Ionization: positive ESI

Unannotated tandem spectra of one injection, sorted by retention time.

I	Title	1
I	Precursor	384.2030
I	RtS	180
             ProductMz relative abundance [%]
               89.0593                      9
              110.1095                      3
              127.0061                      3
              134.0930                      3
              137.0647                      4
              141.0827                      3
              144.0798                      5
              146.0951                      4
              148.0918                      3
              155.1069                      5
              173.1266                      5
              223.1615                      3
              229.1560                      4
              251.1249                      4
              255.1007                      4
              263.1307                      3
              276.1624                      5
              307.1602                      4
              321.1521                      5
              365.2497                      5
              366.1735                      3
              366.2019                      4
              368.2197                      4
              373.2127                      6
              381.6957                      7
              382.1967                     10
              382.2348                      5
              384.2037                    100

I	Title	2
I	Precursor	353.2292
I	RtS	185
             ProductMz relative abundance [%]
              107.0827                      1
              108.0430                      1
              113.0634                      1
              125.0174                      1
              131.0836                      1
              133.0815                      1
              135.0845                      2
              147.0779                      1
              149.0949                      2
              155.1092                      1
              156.0086                      1
              210.0841                      1
              228.1257                      1
              235.1334                      1
              237.0925                      2
              255.1415                      1
              279.1652                      2
              287.0573                      1
              295.1371                      1
              320.1415                      1
              327.2037                      1
              335.1811                      2
              335.2179                      8
              337.2238                      1
              346.1450                      1
              351.1802                     14
              351.2109                     12
              353.2306                    100

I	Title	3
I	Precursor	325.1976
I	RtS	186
             ProductMz relative abundance [%]
               84.0592                      2
              119.0898                      2
              121.1046                      2
              133.0732                      4
              135.0800                      3
              136.1142                      2
              137.0420                      4
              137.0595                     13
              147.0836                      3
              159.0771                      3
              163.0751                      7
              171.0771                      2
              181.0451                      3
              189.1296                      4
              221.1531                      2
              224.0925                      2
              234.1171                      3
              243.1698                      2
              249.1547                      3
              262.1672                      2
              291.1549                      4
              297.1455                      2
              305.1780                      3
              307.1573                      2
              308.0755                      2
              323.1427                      3
              323.1825                      9
              325.1988                    100

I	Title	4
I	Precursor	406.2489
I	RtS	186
             ProductMz relative abundance [%]
               80.0533                     14
               87.0408                      4
               89.0589                    100
               90.0619                      7
              102.0670                     22
              109.1019                      3
              111.0706                      5
              117.0876                      3
              124.0807                     16
              131.0683                      7
              133.0853                    100
              134.0879                     12
              144.0786                      4
              146.0931                     28
              155.0979                     37
              168.1049                      9
              173.0594                      4
              177.1109                     73
              179.1271                      4
              189.1356                      5
              199.1261                     19
              209.1192                      3
              221.1373                     15
              231.1352                      3
              243.1546                      3
              265.1622                      4
              389.1916                      5

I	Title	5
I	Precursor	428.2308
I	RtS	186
             ProductMz relative abundance [%]
               89.0591                     10
              132.9945                      2
              133.0847                     10
              135.0799                      3
              144.0768                      3
              166.0875                      4
              175.0592                      2
              177.1124                      5
              188.1037                      9
              209.1657                      2
              210.1133                      8
              231.1040                      2
              232.0701                      3
              232.1333                      4
              237.0942                      2
              254.1403                      4
              299.0854                      2
              309.1806                      2
              355.2094                      2
              393.2001                      2
              403.7137                      3
              417.1956                      2
              417.2363                      6
              417.7449                      4
              425.2258                      3
              425.7202                     15
              426.2316                      6
              428.2299                    100

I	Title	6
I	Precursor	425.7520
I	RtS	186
             ProductMz relative abundance [%]
               89.0579                    100
              133.0831                     61
              143.1057                     15
              144.0771                     71
              145.0976                     13
              153.0886                     14
              166.0907                     73
              167.0728                     14
              177.1085                     27
              188.1009                     90
              199.1295                     30
              207.0687                     17
              210.1167                     30
              227.0585                     15
              232.1292                     26
              243.1510                     22
              254.1399                     38
              262.1286                     15
              267.1208                     21
              298.1683                     22
              406.2548                     18
              406.7567                     16
              417.2403                     91
              417.7408                     45
              418.2407                     20
              423.2061                     65
              423.2291                     69
              424.2039                     28

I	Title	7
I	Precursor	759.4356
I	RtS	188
             ProductMz relative abundance [%]
               89.0584                      3
              143.0853                      2
              179.0727                      2
              181.0500                      2
              233.1647                      2
              263.1759                      2
              279.1613                      2
              279.2006                      2
              285.1291                      2
              297.1514                      2
              335.0873                      2
              337.1985                      8
              338.1954                      3
              348.1177                      2
              358.1614                      2
              368.1454                      2
              395.1087                      2
              415.2248                      2
              425.2202                      2
              427.1878                      2
              444.1858                      2
              500.2001                      2
              523.2104                      2
              549.1783                      2
              751.7062                      2
              756.4780                      2
              757.4087                      2
              759.4335                    100

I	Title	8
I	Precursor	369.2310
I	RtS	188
             ProductMz relative abundance [%]
               89.0584                     16
               94.0626                      3
              102.0651                      6
              107.0716                      3
              109.0627                      4
              124.0757                      3
              133.0889                     10
              155.0999                      6
              177.1062                      4
              199.1272                      7
              208.0689                      3
              211.0672                      5
              212.0925                      3
              233.0754                      5
              235.1517                      3
              275.0658                      4
              323.1766                      4
              335.1046                      3
              342.1973                      3
              349.1982                     18
              351.2169                      4
              367.1353                      4
              367.2097                    100
              369.2306                     15

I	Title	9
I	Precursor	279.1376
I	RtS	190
             ProductMz relative abundance [%]
               98.9745                     11
              101.0324                      7
              135.0783                      9
              165.0667                      8
              177.0576                     12
              177.1326                      7
              183.0900                      7
              186.0602                     13
              189.0677                      8
              195.0691                     12
              197.0579                     17
              204.0614                      9
              205.0665                     12
              207.0787                      9
              211.0730                     27
              223.0793                     17
              224.0518                      7
              225.0877                     17
              233.1278                      7
              236.0908                      8
              237.0920                      8
              250.0990                     13
              251.1034                     22
              261.1321                     12
              262.1288                     13
              267.0895                     33
              268.0873                     10
              279.1403                    100

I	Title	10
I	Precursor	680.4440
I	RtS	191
             ProductMz relative abundance [%]
              133.0920                     10
              137.0601                     15
              177.1111                     11
              225.0731                     10
              235.1355                     10
              275.1642                      9
              323.2083                     11
              335.1808                     18
              336.1860                     13
              337.1998                     14
              341.1897                     14
              351.1786                     11
              351.2127                     23
              363.1747                     13
              365.1880                     17
              367.1671                     10
              367.2002                     17
              380.2157                      9
              383.2000                     12
              438.2292                     12
              555.3114                     12
              584.2158                     10
              628.3643                     12
              662.3195                     11
              663.4053                     12
              678.2571                     16
              678.3859                     13
              680.4449                    100

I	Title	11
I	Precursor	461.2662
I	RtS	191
             ProductMz relative abundance [%]
               80.0540                      8
               89.0588                     83
              122.0632                      5
              124.0811                      9
              131.0670                      7
              133.0850                    100
              134.0891                      6
              144.0766                     37
              146.0929                      7
              155.0973                     13
              156.1031                      7
              166.0892                     56
              168.1084                      5
              175.0944                      9
              177.1110                     46
              178.1134                      6
              188.1035                     30
              199.1241                     18
              210.1149                     27
              221.1390                     21
              232.1265                     21
              243.1518                     13
              254.1446                     11
              265.1646                     11
              439.2540                      7
              450.2929                      6
              459.2803                      5
              461.2603                      5

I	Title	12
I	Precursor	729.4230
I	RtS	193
             ProductMz relative abundance [%]
              108.0485                      2
              197.0917                      2
              211.1486                      2
              282.1028                      2
              312.1255                      2
              349.2002                      2
              366.1946                      2
              367.2158                      4
              382.2274                      2
              384.1647                      2
              387.1868                      2
              394.0938                      2
              407.1976                      2
              409.2276                      2
              413.2640                      2
              442.1662                      2
              447.2082                      2
              451.2277                      3
              469.1984                      2
              472.4935                      2
              543.2482                      2
              545.8797                      2
              550.4516                      2
              667.2369                      2
              725.4739                      3
              726.4460                      2
              727.2365                      3
              729.4227                    100

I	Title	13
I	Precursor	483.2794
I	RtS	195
             ProductMz relative abundance [%]
               80.0547                     10
               87.0426                     16
               89.0586                    100
              102.0677                      8
              117.0900                      9
              131.0725                     17
              133.0848                    100
              134.0875                      9
              144.0775                     63
              149.0939                      9
              155.0990                      7
              166.0916                     46
              167.0689                      6
              177.1118                     38
              188.1018                     27
              199.1035                     10
              210.1169                     44
              221.1374                     30
              232.1288                     11
              243.1530                     16
              254.1421                      7
              265.1577                      9
              273.1096                      8
              283.1868                      7
              309.1977                      7
              464.2468                     14
              481.2458                     18
              481.2773                     24

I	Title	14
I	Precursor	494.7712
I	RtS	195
             ProductMz relative abundance [%]
               87.0453                     10
               89.0574                     22
              131.0673                      6
              133.0866                     36
              144.0749                     21
              166.0890                     19
              177.1120                      6
              188.1034                     28
              189.0727                      7
              209.1149                      8
              210.1151                      9
              232.1353                      6
              233.0858                      7
              245.0755                      8
              247.0531                      6
              251.0733                      6
              254.1427                     10
              277.0644                      6
              439.2389                      6
              483.2745                     17
              483.7755                     12
              484.2447                      7
              491.7615                      8
              491.7937                     11
              492.2591                      8
              492.7675                      8
              492.8217                      8
              494.7726                    100

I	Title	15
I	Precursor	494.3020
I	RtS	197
             ProductMz relative abundance [%]
               80.0533                      9
               89.0591                     65
               90.0626                      4
              102.0672                     17
              111.0725                      4
              124.0807                     15
              133.0853                    100
              155.0360                      4
              155.0975                     36
              168.1079                      3
              175.0924                      3
              177.1113                     61
              199.1252                     23
              221.1405                     19
              239.1477                      4
              243.1510                     11
              249.1462                      4
              265.1645                     12
              295.1638                      3
              441.2816                      3
              491.2601                      6
              491.7703                      3

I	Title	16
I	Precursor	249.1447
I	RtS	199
             ProductMz relative abundance [%]
               95.1170                      5
              116.0825                      8
              120.0185                      5
              123.0861                     15
              125.0953                      9
              128.9975                      7
              139.1098                      6
              145.0978                      7
              149.0335                      9
              151.0440                      9
              163.0838                      7
              167.0977                      9
              170.0991                      4
              173.0536                      8
              179.0271                      6
              188.0145                      5
              189.0454                      7
              194.0437                      5
              197.9898                      6
              209.0167                     12
              215.1022                      8
              215.1473                      7
              223.0955                      5
              232.1350                      7
              240.1201                      9
              249.1477                    100

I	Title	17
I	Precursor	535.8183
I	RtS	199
             ProductMz relative abundance [%]
               89.0596                     86
              133.0837                    100
              144.0773                     17
              155.0976                     20
              161.1195                     11
              166.0873                     30
              175.1005                     15
              177.1120                     59
              188.0989                     21
              210.1232                     11
              221.1396                     34
              232.1274                     46
              233.0658                     11
              243.1211                     15
              243.1484                     21
              254.1391                     24
              276.1548                     41
              325.1613                     15
              409.1152                     12
              461.2690                     13
              479.3000                     12
              505.3724                     11
              524.8513                     14
              525.3388                     30
              527.3085                     84
              527.8102                     24
              528.3149                     15
              533.3312                     23

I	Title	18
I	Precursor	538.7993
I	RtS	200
             ProductMz relative abundance [%]
               89.0594                     12
              133.0850                      9
              144.0748                      7
              145.0779                      5
              151.0407                      3
              166.0879                      9
              177.1104                      7
              188.1018                     14
              205.1257                      3
              210.1167                      5
              219.1214                      3
              221.1344                      3
              232.1324                      7
              254.1427                      7
              276.1546                      7
              295.1611                      3
              299.1731                      3
              311.0827                      3
              337.1700                      4
              501.2591                      3
              527.3015                     13
              527.8049                     15
              528.3007                      7
              535.2917                      3
              535.3214                      3
              535.7957                     11
              536.2909                      7
              538.7969                    100

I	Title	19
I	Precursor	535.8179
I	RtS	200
             ProductMz relative abundance [%]
               89.0590                     66
              133.0854                    100
              137.0557                     19
              166.0902                     31
              175.0969                     14
              188.1013                     16
              189.0434                     16
              203.1019                     14
              210.1164                     34
              232.0212                     18
              232.1329                     60
              233.0646                     17
              243.1571                     15
              251.0832                     17
              254.1393                     18
              265.1635                     22
              276.1529                     18
              291.1581                     16
              298.1693                     20
              331.1112                     14
              335.1887                     17
              361.1056                     15
              517.2272                     16
              524.8235                     60
              527.2954                     31
              527.8253                     43
              533.2783                     30
              533.3328                     18

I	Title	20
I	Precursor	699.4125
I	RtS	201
             ProductMz relative abundance [%]
              140.0474                      2
              151.0378                      3
              177.0839                      5
              181.0493                     25
              181.0838                      3
              182.0525                      4
              197.0647                      2
              219.1113                      3
              221.1147                      6
              254.0980                      3
              263.0825                      2
              290.1508                      2
              294.0772                      2
              304.1407                      3
              323.1161                      3
              329.1360                      2
              344.1452                      3
              351.2174                      3
              369.1519                      2
              375.1767                      3
              389.1307                      4
              614.1821                      2
              678.3839                      3
              688.8894                      3
              697.2516                      6
              697.3068                      4
              697.3937                      5
              699.4123                    100

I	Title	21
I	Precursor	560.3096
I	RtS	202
             ProductMz relative abundance [%]
               89.0606                      3
              133.0872                      4
              137.0928                      2
              144.0771                      4
              166.0894                      5
              177.1072                      3
              181.0756                      2
              188.1033                      4
              209.1100                      2
              210.1175                      4
              223.0966                      2
              254.1418                      4
              269.1856                      3
              298.6776                      2
              349.1642                      2
              364.2060                      2
              407.2019                      2
              433.0050                      2
              483.2357                      2
              527.3038                      3
              549.3193                      6
              549.8225                      6
              550.3290                      3
              551.2421                      2
              557.3021                     10
              557.8362                     14
              558.3274                      6
              560.3098                    100

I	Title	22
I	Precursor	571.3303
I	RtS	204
             ProductMz relative abundance [%]
               87.0424                     31
               89.0592                    100
               90.0623                     10
              102.0671                     22
              131.0695                     11
              133.0839                     74
              144.0771                     21
              153.0855                     10
              166.0909                     21
              177.1110                     36
              178.1106                     12
              184.0725                     66
              188.1013                     27
              199.1268                     17
              210.1111                     23
              219.1248                     10
              221.1352                     22
              232.1345                     13
              243.1519                     13
              254.1433                      8
              265.1631                     11
              287.1466                      9
              298.1725                      9
              568.2949                      9
              569.2760                     10
              569.3062                      9
              569.3541                     14
              571.3240                     21

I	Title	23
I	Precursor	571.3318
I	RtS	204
             ProductMz relative abundance [%]
               86.0937                      3
               87.0423                      4
               89.0587                     23
              102.0669                      5
              133.0844                     38
              134.0896                      5
              144.0780                     11
              155.1023                      6
              166.0902                     21
              177.1111                     20
              184.0728                    100
              185.0758                      4
              188.1038                     19
              199.1251                      5
              202.1073                      3
              210.1165                      8
              221.1368                     14
              232.1295                     19
              243.1509                      7
              254.1417                     15
              265.1591                      5
              276.1573                     10
              309.2089                      4
              550.3300                      3
              552.2933                      4
              567.3017                      5
              568.8497                      8
              569.3369                     14

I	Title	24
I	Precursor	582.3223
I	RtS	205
             ProductMz relative abundance [%]
               89.0571                      7
              123.0406                      2
              133.0859                     12
              166.0899                      3
              177.1068                      3
              184.0732                     13
              188.1068                      4
              209.0780                      5
              210.1161                     11
              221.1375                      4
              232.1282                      3
              254.1401                      4
              263.1579                      2
              276.1494                      5
              320.7011                      2
              329.1722                      2
              339.1165                      3
              340.1307                      3
              367.1749                      2
              387.1498                      2
              437.2131                      2
              571.3375                     10
              571.8293                     10
              572.3281                      3
              579.3166                     14
              579.8323                      9
              580.3488                     12
              582.3204                    100

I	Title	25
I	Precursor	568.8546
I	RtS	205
             ProductMz relative abundance [%]
               87.0408                      6
               89.0587                     25
              133.0844                     39
              144.0751                     12
              146.0992                      7
              166.0888                     23
              175.0949                     11
              177.1105                     24
              181.0400                      5
              184.0723                    100
              185.0740                     17
              188.1004                     12
              199.1223                     11
              210.1194                     13
              230.1664                      5
              243.1493                      5
              254.1436                      9
              267.1592                      5
              276.1545                      7
              327.1960                      5
              382.1889                      5
              431.1381                      6
              452.2411                      9
              460.2054                      5
              566.1824                      5
              566.3046                      9
              567.3053                     24
              568.8531                      7

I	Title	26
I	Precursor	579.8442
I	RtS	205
             ProductMz relative abundance [%]
               87.0422                     24
               89.0573                     52
              117.0962                     17
              133.0849                     51
              144.0773                     35
              153.0538                     28
              166.1087                     17
              177.1107                     18
              184.0681                     74
              188.1050                     19
              209.0727                     16
              210.1148                     24
              221.1434                     34
              229.0794                     17
              232.1289                     22
              265.1637                     16
              281.0800                     16
              334.0653                     17
              335.1779                     30
              340.1274                     24
              529.3163                     16
              568.8555                     51
              569.3500                     31
              571.3295                     65
              577.2986                     19
              577.3716                     22
              578.3007                     17
              579.8483                    100

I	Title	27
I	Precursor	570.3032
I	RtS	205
             ProductMz relative abundance [%]
               88.0468                      3
               89.0606                     17
              113.0708                      5
              124.0815                      4
              133.0857                     10
              144.0757                      4
              155.0983                      4
              165.1264                      4
              166.0891                      6
              167.0745                      3
              177.1164                      7
              184.0737                    100
              185.0733                      3
              188.1006                      6
              194.0767                      4
              199.1282                      4
              219.0574                      3
              232.1288                      4
              243.1507                      5
              254.1439                      4
              257.1315                      4
              267.1712                      3
              439.1868                      3
              537.3102                      4
              567.2633                      7
              567.3069                     20
              568.3284                      4
              570.3006                     50

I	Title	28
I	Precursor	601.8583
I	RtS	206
             ProductMz relative abundance [%]
               89.0586                     10
              133.0851                     62
              134.0858                     16
              144.0797                     15
              153.0515                     13
              166.0856                     15
              177.1113                     31
              188.1076                     20
              199.1237                     18
              210.1182                     18
              221.1409                     21
              232.1309                     12
              243.1519                     13
              254.1450                     22
              255.1389                     12
              319.1806                     10
              320.1808                     15
              383.1992                     11
              582.8705                     12
              590.8710                     28
              593.3439                     49
              593.8464                     51
              598.3064                     14
              599.3314                     12
              599.3848                     33
              599.8807                     46
              600.3290                     14
              601.8591                    100

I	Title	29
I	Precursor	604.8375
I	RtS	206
             ProductMz relative abundance [%]
               89.0602                      9
               98.0615                      3
              133.0829                     12
              144.0777                     10
              166.0801                      5
              177.1104                      9
              197.1294                      3
              210.1132                     11
              217.0877                      3
              219.1367                      3
              232.1286                      7
              251.1299                      4
              254.1414                      4
              276.1569                     10
              351.2173                      5
              359.1461                      3
              419.1114                      3
              482.2561                      4
              552.1391                      3
              589.3355                      3
              593.3452                     21
              594.3474                      6
              601.3202                      7
              601.8533                     21
              602.2906                      4
              602.3395                      6
              602.8538                      4
              604.8360                    100

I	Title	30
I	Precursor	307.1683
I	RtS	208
             ProductMz relative abundance [%]
              107.0461                     73
              112.9850                     11
              131.0487                    100
              132.0523                     11
              133.0656                     39
              135.0905                     11
              136.0475                     11
              142.1283                     13
              144.0662                      9
              147.0820                     12
              147.9896                      9
              149.0581                      9
              155.0869                     10
              158.9969                     10
              159.0793                     13
              159.1153                     12
              163.1127                     21
              171.0838                     14
              173.0969                     29
              173.1362                      9
              187.1101                     41
              190.0686                     11
              193.1236                      9
              213.1266                     40
              236.0880                      9
              291.1982                     16
              305.1416                     21
              305.1713                     11

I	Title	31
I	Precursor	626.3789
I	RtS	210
             ProductMz relative abundance [%]
               80.0560                      5
               89.0582                     12
              102.0661                      5
              133.0854                     16
              177.1109                     12
              184.0737                      3
              199.1206                      6
              221.1398                      6
              222.1394                      3
              265.1658                      5
              269.9371                      4
              331.9543                      3
              539.9979                      7
              541.0087                      6
              559.0164                      3
              622.0269                     10
              623.0306                    100
              623.3352                      5
              623.8562                      6
              624.0341                     18
              624.3698                      4

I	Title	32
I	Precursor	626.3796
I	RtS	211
             ProductMz relative abundance [%]
               80.0556                      3
               87.0437                      4
               89.0576                      7
              133.0837                     12
              177.1118                     16
              199.1240                      5
              290.9287                      4
              333.9483                      4
              455.9835                      3
              478.9894                      6
              541.0087                      8
              622.0296                      6
              623.0326                    100
              624.0325                     26

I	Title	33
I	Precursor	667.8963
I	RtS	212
             ProductMz relative abundance [%]
               89.0582                     36
              117.0906                     15
              133.0862                     56
              177.1090                     46
              184.0720                     20
              210.1181                     24
              221.1388                     16
              224.1332                     13
              279.1341                     14
              298.6787                     19
              329.1357                     14
              338.6562                     14
              391.1857                     18
              420.6997                     13
              503.3287                     16
              655.1114                     15
              656.1942                     14
              656.9075                     14
              657.4208                     13
              659.3755                     38
              659.8870                     30
              660.3973                     17
              665.3190                     24
              665.4240                     28
              665.4489                     43
              665.9240                     28
              666.3079                     15
              667.8958                    100

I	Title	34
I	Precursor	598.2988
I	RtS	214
             ProductMz relative abundance [%]
               86.0954                      3
              124.9990                      5
              184.0728                    100
              185.0772                      5
              595.3142                      6
              595.3649                     15
              596.3565                     10
              598.2985                     64

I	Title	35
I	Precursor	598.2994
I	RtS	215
             ProductMz relative abundance [%]
               86.0958                      5
              125.0000                      5
              137.0523                      3
              155.1060                      3
              183.0590                      3
              184.0729                    100
              185.0762                     11
              299.1178                      5
              537.3124                      3
              595.2323                      3
              595.3501                     14
              595.3597                     17
              596.2840                      3
              596.3292                      5
              598.2992                     76

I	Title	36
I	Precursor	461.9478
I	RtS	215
             ProductMz relative abundance [%]
               80.0532                     11
               87.0424                      8
               89.0587                    100
              102.0668                     28
              103.0719                      9
              109.0669                     10
              111.0723                     16
              124.0793                     54
              131.0707                     14
              133.0852                     91
              146.0914                     50
              155.0998                     28
              168.1083                     22
              175.0930                      8
              177.1125                     68
              190.1124                     13
              199.1286                     19
              210.1135                      9
              217.1422                     10
              221.1187                      9
              221.1419                     21
              233.1094                      8
              244.1506                     11
              252.1307                      9
              445.2224                      8
              459.2337                     15
              460.2306                     10
              460.2642                     12

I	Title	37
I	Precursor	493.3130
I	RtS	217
             ProductMz relative abundance [%]
               80.0545                     14
               89.0586                     80
               95.0899                     10
              102.0696                     15
              124.0810                     22
              133.0852                    100
              144.0783                     23
              155.1036                     17
              162.1035                     16
              166.0853                     11
              175.0763                     16
              177.1125                     77
              178.1161                     19
              189.1044                     11
              191.1274                     12
              199.1233                     19
              210.1168                     26
              217.1308                      9
              221.1397                     22
              228.1527                     22
              239.1509                     10
              243.0699                     13
              323.1665                     11
              357.1966                     12
              397.2077                      9
              490.2703                     39
              491.1823                     11
              491.2616                     78

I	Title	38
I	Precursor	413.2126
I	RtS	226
             ProductMz relative abundance [%]
               95.0830                      7
              101.0605                      3
              119.0848                      3
              125.0974                      7
              127.1039                      3
              147.1167                      6
              151.1135                      4
              155.1060                      5
              164.1045                      3
              182.0394                      4
              193.7853                      3
              205.1146                      3
              215.1414                      5
              219.1034                      3
              221.1285                      4
              227.1261                      4
              287.1703                      3
              289.1787                      3
              375.2545                      7
              376.2548                      4
              379.2130                      5
              379.2505                      3
              397.1888                      4
              397.2186                      4
              405.6957                      4
              411.1963                     10
              411.2564                      5
              413.2151                    100

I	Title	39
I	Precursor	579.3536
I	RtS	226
             ProductMz relative abundance [%]
               87.0397                     12
               89.0631                     14
              102.0664                     36
              117.0916                     14
              124.0799                     17
              124.9975                     12
              133.0853                     70
              146.0932                     17
              155.0987                     36
              177.1106                     83
              178.1150                     25
              184.0718                     35
              199.1266                     14
              207.0599                     14
              207.1378                     20
              221.1393                     37
              249.1098                     13
              266.1573                     13
              309.1957                     23
              349.1916                     31
              351.2090                     17
              393.1868                     14
              465.2776                     18
              477.2874                     13
              521.3102                     17
              577.2058                     22
              577.3305                     65
              579.3463                    100

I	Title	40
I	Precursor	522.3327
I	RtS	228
             ProductMz relative abundance [%]
               87.0834                     17
               89.0589                    100
              103.0730                     30
              112.0816                     16
              133.0850                     28
              143.1030                     18
              155.0973                     25
              164.1026                     18
              173.1306                     26
              177.1170                     38
              206.1278                     28
              219.8082                     21
              225.1468                     21
              241.0973                     21
              251.1932                     17
              261.1551                     18
              265.1386                     17
              297.1564                     18
              305.1221                     17
              326.8202                     20
              345.1770                     29
              419.1978                     17
              432.7287                     18
              461.2252                     21
              519.2023                     18
              519.2932                     79
              520.2786                     51
              520.3159                     45

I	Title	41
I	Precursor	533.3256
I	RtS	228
             ProductMz relative abundance [%]
               89.0585                     41
              119.0859                     27
              125.0953                     33
              126.0977                     28
              133.0871                    100
              144.0757                     43
              161.0448                     34
              165.0884                     39
              167.0685                     47
              177.1124                     29
              180.1069                     28
              195.0955                     28
              233.1348                     27
              246.0937                     24
              260.1347                     24
              292.1904                     25
              298.1136                     26
              361.2029                     33
              377.2033                     30
              386.1708                     26
              399.2677                     24
              410.2294                     25
              419.2455                     29
              444.1863                     26
              455.1946                     38
              481.2664                     28
              531.1978                     41
              531.2662                     51

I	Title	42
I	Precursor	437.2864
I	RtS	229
             ProductMz relative abundance [%]
               89.0618                      3
              123.0594                      2
              127.0782                      2
              133.0866                      2
              133.1032                      2
              143.1073                      2
              152.0698                      2
              166.0888                      2
              191.1264                      2
              195.1108                      2
              219.1733                      2
              233.0802                      2
              246.1466                      4
              266.1069                      2
              275.1423                      2
              307.1935                      2
              319.1981                      3
              349.1536                      3
              365.9550                      2
              373.2092                      2
              374.2661                      2
              401.7148                      2
              417.2642                      3
              419.2728                      3
              423.2043                      2
              435.2383                     24
              435.2637                     19
              437.2871                    100

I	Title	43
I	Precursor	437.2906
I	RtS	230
             ProductMz relative abundance [%]
               89.0546                      3
               99.0447                      3
              102.0706                      3
              103.0748                      3
              108.0887                      3
              127.0746                      6
              153.0505                      4
              158.0755                      3
              177.0910                      3
              177.1077                      5
              183.1089                      5
              191.1102                      3
              226.1550                      3
              247.1277                      8
              251.1586                      3
              269.1357                      3
              283.1137                      3
              295.1412                      3
              308.1252                      3
              341.2201                      3
              377.2227                      4
              417.2543                      8
              419.2425                      3
              434.9007                      3
              435.1966                     12
              435.2426                     40
              435.2700                     65
              437.2854                    100

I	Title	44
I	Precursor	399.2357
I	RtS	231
             ProductMz relative abundance [%]
               93.0628                      7
               99.0440                      9
              107.0838                      8
              131.0807                      8
              135.0805                     16
              139.1104                      8
              146.0909                     11
              154.0995                      7
              163.0287                      8
              163.1117                      9
              183.1365                      8
              217.1036                      9
              225.1145                      8
              230.0884                      7
              237.1639                      9
              239.1322                     12
              243.1066                      8
              256.0663                      9
              283.1270                      9
              299.1495                     10
              363.2492                      8
              366.9961                     10
              379.2162                     13
              379.2702                     10
              383.2871                     15
              397.1724                     16
              397.2348                      8
              399.2329                    100

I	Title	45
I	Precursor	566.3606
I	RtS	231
             ProductMz relative abundance [%]
               89.0607                     27
              117.0919                     18
              124.0772                     18
              133.0865                     57
              171.1051                     14
              175.0933                     24
              177.1111                     25
              181.0832                     18
              184.0743                     23
              191.1290                     14
              193.1203                     15
              233.1293                     18
              277.1471                     15
              283.1496                     22
              353.0943                     15
              367.1877                     18
              401.2369                     16
              425.2338                     15
              467.2591                     16
              505.2787                     18
              549.2955                     30
              563.2643                     22
              563.3210                     54
              563.3651                    100
              564.2412                     16
              564.2922                     23
              564.3268                     21
              564.3582                     40

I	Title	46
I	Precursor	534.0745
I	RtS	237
             ProductMz relative abundance [%]
               80.0551                     67
               87.0454                     40
               89.0607                     59
              105.0458                     41
              124.0823                     39
              129.1005                     72
              133.0813                     69
              137.0924                     40
              158.0929                     38
              177.1109                     60
              207.1098                     43
              227.0508                     39
              234.1628                     38
              273.1866                     38
              349.2040                     47
              363.2115                     48
              405.1571                     42
              417.2309                     48
              437.1918                     44
              468.0610                     38
              477.2899                     41
              479.2904                     63
              500.2899                     50
              519.3315                     56
              527.7415                     38
              531.2570                     63
              531.2957                    100
              532.2539                     43

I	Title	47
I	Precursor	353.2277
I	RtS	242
             ProductMz relative abundance [%]
               99.0419                      8
              111.0599                      8
              123.0406                     15
              123.1153                      8
              141.1028                     10
              143.0563                     10
              145.1024                     11
              147.1175                     15
              159.1152                     10
              165.0922                     15
              167.0695                     13
              178.0963                     10
              191.0706                      8
              199.1146                     16
              245.0710                      9
              249.1141                     10
              259.1299                      9
              260.1193                      8
              288.3079                      8
              294.1093                     15
              317.2182                      9
              329.1713                     10
              333.1872                      9
              335.2115                     10
              337.0385                     10
              351.1766                     26
              351.2158                     82
              353.2314                    100

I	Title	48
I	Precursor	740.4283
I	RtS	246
             ProductMz relative abundance [%]
               84.0405                     10
              107.0857                      9
              112.0886                     10
              147.0808                     10
              184.0732                    100
              185.0713                     23
              233.1215                      9
              268.1535                     11
              279.0709                     11
              303.1534                     11
              344.0009                     11
              401.2243                     15
              403.2370                     10
              407.2304                     10
              418.2467                     12
              421.2121                     16
              461.2066                     10
              472.2987                      9
              509.2938                      9
              522.1575                     11
              533.2197                     12
              561.2148                     10
              603.7739                     12
              622.3380                     10
              726.5406                     11
              737.3448                      9
              738.4344                     27
              738.4907                     11

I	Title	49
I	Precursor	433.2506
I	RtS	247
             ProductMz relative abundance [%]
               97.1011                      7
              125.0949                     20
              133.0860                      5
              151.1134                      6
              171.1028                     30
              172.1049                      8
              189.1120                      6
              221.1393                      5
              227.1271                     45
              228.1294                      8
              229.1319                      4
              245.1383                    100
              246.1424                     14
              293.1397                      4
              319.0930                      4
              348.1978                      4
              377.2061                      8
              387.2120                      5
              395.2872                      4
              397.2231                     14
              413.2188                      5
              415.2331                     49
              416.2362                      5
              417.2364                      9
              431.1921                      5
              431.2352                     16
              431.2714                      6
              433.2535                     92

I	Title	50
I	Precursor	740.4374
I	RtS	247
             ProductMz relative abundance [%]
              121.0635                      9
              125.0087                      6
              151.0332                      6
              184.0717                    100
              185.0746                      8
              245.0636                      7
              288.1403                      7
              299.1445                      6
              301.0930                     12
              343.1002                      7
              363.1958                     12
              508.1887                      6
              523.2242                      6
              532.3069                      6
              582.3103                      8
              622.3292                      6
              630.4930                      6
              651.1189                      7
              716.8713                      8
              721.3859                      6
              732.2919                      6
              737.3840                     10
              737.4235                     12
              738.3537                      6
              738.3915                     10
              738.4445                      9
              738.4745                      7
              740.4324                     46

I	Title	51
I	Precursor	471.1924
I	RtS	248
             ProductMz relative abundance [%]
               97.0921                     10
              108.0464                      9
              119.0857                     15
              123.0860                      9
              153.0206                     20
              155.1036                     17
              191.0454                     11
              209.0437                      9
              227.0580                     59
              227.1304                      9
              233.0427                      9
              234.1194                     10
              235.1379                     10
              245.0668                     25
              276.1513                     11
              278.2340                      9
              283.1450                      9
              299.1592                      9
              301.0976                     22
              305.1023                     11
              392.1946                     10
              397.2122                     12
              434.2157                     12
              452.2724                     19
              468.2557                     17
              469.2368                     11
              469.2982                     16
              471.1867                    100
